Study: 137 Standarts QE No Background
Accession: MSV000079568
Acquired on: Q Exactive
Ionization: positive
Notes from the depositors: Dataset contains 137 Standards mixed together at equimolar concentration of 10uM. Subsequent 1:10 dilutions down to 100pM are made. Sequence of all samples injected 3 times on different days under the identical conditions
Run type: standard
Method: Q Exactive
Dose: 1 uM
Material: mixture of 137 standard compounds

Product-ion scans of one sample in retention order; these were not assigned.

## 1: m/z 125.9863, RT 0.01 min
- 84.9603[999]
- 109.0763[116]
- 102.9707[98]
- 102.9485[63]
- 84.0561[59]
- 86.0844[44]
- 84.9383[35]
- 82.0658[31]
- 85.0765[29]
- 83.0608[24]

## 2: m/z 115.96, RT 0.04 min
- 92.9486[999]
- 75.0267[410]
- 93.0371[409]
- 75.0558[101]
- 110.9591[33]
- 90.9483[29]
- 88.0763[28]
- 77.9000[21]

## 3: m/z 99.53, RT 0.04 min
- 88.0048[999]
- 97.0100[484]
- 81.0705[104]
- 87.0046[32]
- 78.9994[29]
- 79.0548[25]

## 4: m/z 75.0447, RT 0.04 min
- 75.0447[999]
- 75.0559[226]
- 75.1004[185]

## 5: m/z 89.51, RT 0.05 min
- 87.0045[999]
- 77.9993[433]
- 75.4966[47]
- 87.5061[23]

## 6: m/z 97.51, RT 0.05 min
- 86.0069[999]
- 79.0547[257]
- 80.0059[64]

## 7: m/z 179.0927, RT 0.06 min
- 137.0822[999]
- 95.0609[188]
- 179.0927[139]
- 161.0824[34]
- 120.0558[25]

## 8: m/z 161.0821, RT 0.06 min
- 161.0823[999]
- 120.0558[684]
- 93.0452[354]
- 121.0636[196]
- 119.0606[161]
- 96.0448[137]
- 134.0713[121]
- 95.0608[115]
- 79.0296[108]
- 92.0499[62]
- 111.0555[60]
- 107.0606[41]
- 133.0647[39]
- 108.0558[39]
- 136.0507[25]
- 105.0451[23]
- 144.0558[23]
- 94.0404[22]
- 117.0703[20]

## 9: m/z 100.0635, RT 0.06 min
- 85.0402[999]
- 83.0862[220]
- 82.0738[146]

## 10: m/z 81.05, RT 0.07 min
- 79.0548[999]

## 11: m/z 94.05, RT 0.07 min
- 94.0529[999]
- 79.0549[76]

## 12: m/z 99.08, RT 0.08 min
- 81.0705[999]
- 99.0809[316]
- 79.0548[178]

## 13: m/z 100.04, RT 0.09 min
- 85.0402[999]
- 83.0861[623]
- 82.0738[295]
- 100.0398[252]
- 80.0584[32]

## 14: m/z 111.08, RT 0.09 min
- 111.0808[999]
- 93.0704[493]
- 83.0497[279]
- 91.0547[171]
- 83.0862[61]
- 95.0496[61]

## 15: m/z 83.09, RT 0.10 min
- 83.0497[999]
- 83.0862[156]
- 83.0609[131]
- 83.0245[16]

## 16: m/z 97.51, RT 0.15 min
- 79.0550[999]
- 81.2226[177]
- 87.5478[172]

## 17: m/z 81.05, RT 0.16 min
- 79.0549[999]
- 79.0185[305]

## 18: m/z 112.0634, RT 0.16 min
- 89.0025[999]
- 88.9529[645]
- 98.0077[387]
- 79.9973[81]
- 88.0049[26]
- 102.0224[24]

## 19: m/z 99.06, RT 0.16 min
- 88.0048[999]
- 87.0046[774]
- 97.0100[300]
- 77.9994[184]
- 81.0705[97]
- 90.9482[77]
- 80.9457[64]
- 78.9995[31]
- 96.0099[30]
- 79.0548[25]

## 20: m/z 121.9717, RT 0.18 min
- 116.9665[999]
- 80.9457[768]
- 98.9561[213]

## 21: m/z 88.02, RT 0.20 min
- 86.0073[999]
- 88.0224[232]
- 77.0018[177]
- 79.0183[76]
- 76.8932[41]

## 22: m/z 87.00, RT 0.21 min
- 77.9995[999]
- 85.0074[363]

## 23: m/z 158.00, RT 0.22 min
- 125.0028[999]
- 106.9923[849]
- 97.0080[232]
- 78.9976[109]
- 158.0038[57]
- 111.9689[37]

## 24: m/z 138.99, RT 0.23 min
- 115.9704[999]
- 79.9495[272]
- 97.9599[119]
- 121.0287[98]
- 116.9722[59]
- 114.9711[32]
- 93.0704[27]

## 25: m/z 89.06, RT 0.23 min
- 87.0046[999]
- 77.9994[247]

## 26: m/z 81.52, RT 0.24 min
- 79.0185[999]
- 79.0548[819]

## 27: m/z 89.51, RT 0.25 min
- 87.0046[999]
- 77.9994[236]
- 75.4967[53]
- 87.5061[28]

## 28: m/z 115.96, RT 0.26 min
- 93.0371[999]
- 75.0268[746]
- 92.9487[243]
- 88.0764[55]
- 79.9494[47]
- 98.0688[45]
- 90.9480[38]
- 88.9535[32]

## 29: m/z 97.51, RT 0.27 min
- 86.0072[999]
- 90.9481[268]
- 77.0018[134]
- 79.9496[99]
- 88.9530[53]
- 79.0545[34]
- 95.0103[32]

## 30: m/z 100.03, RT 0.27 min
- 88.0048[999]
- 83.0861[654]
- 89.0025[615]
- 86.0041[361]
- 97.0101[230]
- 82.0738[212]
- 98.0076[177]
- 76.9989[144]
- 95.0092[71]
- 81.9455[71]

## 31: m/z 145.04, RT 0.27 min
- 122.0195[999]
- 121.9663[802]
- 103.9556[100]
- 84.9605[69]
- 97.0082[29]
- 104.0094[23]
- 116.9663[22]

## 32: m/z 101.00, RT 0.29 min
- 83.0497[999]
- 89.0024[384]
- 90.0012[110]
- 98.0079[110]
- 82.9426[39]
- 82.0118[38]
- 84.0893[32]
- 83.0860[32]

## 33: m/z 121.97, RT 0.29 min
- 116.9665[999]
- 80.9457[709]
- 98.9561[205]

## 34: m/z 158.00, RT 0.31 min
- 125.0028[999]
- 106.9924[943]
- 97.0081[271]
- 78.9977[141]
- 158.0030[53]
- 111.9687[49]

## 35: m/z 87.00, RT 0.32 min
- 77.9995[999]
- 85.0075[963]

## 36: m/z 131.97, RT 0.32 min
- 90.9038[999]
- 122.0196[794]
- 99.0039[343]
- 113.9638[290]
- 86.0970[216]
- 121.9666[137]
- 89.9405[79]
- 90.9481[64]
- 108.9515[59]
- 107.9505[58]
- 108.9143[51]
- 90.9412[39]
- 125.9610[35]
- 90.0896[34]
- 104.0090[33]
- 128.0953[31]
- 124.1381[28]

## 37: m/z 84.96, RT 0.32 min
- 84.9603[999]
- 85.0290[157]
- 85.0653[126]

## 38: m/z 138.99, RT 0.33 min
- 115.9704[999]
- 138.9861[681]
- 79.9495[276]
- 97.9600[113]
- 121.0287[100]
- 116.9725[53]
- 114.9711[31]
- 93.0704[25]

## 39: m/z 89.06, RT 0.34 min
- 87.0046[999]
- 77.9994[243]

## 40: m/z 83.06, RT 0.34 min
- 83.0609[999]
- 80.0350[497]

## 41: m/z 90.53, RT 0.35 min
- 88.0048[999]
- 79.0185[918]
- 88.0238[310]
- 87.0046[71]

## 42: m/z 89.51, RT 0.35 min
- 87.0046[999]
- 77.9994[269]

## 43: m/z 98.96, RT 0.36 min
- 87.0046[999]
- 80.9457[338]
- 81.0704[273]
- 77.9994[191]
- 96.0096[133]
- 90.9483[106]
- 88.0047[95]
- 98.9561[79]
- 79.0550[27]

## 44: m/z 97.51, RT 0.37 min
- 86.0073[999]
- 90.9482[328]
- 79.9496[205]
- 77.0022[77]
- 88.9531[73]
- 76.9984[63]
- 95.0093[36]

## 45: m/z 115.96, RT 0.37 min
- 93.0371[999]
- 75.0268[907]
- 92.9486[235]
- 115.9639[95]
- 84.9607[48]
- 88.0764[40]

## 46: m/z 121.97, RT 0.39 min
- 116.9665[999]
- 80.9457[735]
- 98.9561[209]

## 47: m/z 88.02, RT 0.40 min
- 86.0076[999]
- 88.0223[431]
- 77.0021[170]
- 79.0186[105]
- 76.9983[94]
- 85.0078[71]

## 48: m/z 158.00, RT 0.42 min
- 125.0027[999]
- 106.9923[849]
- 97.0081[220]
- 78.9977[105]
- 102.0918[49]
- 111.9687[46]

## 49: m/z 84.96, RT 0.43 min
- 84.9603[999]
- 85.0290[155]
- 85.0653[150]

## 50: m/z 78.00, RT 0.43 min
- 75.4968[999]

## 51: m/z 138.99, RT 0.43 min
- 115.9703[999]
- 79.9495[235]
- 97.9599[109]
- 121.0286[97]
- 116.9726[44]
- 114.9711[41]
- 93.0706[25]
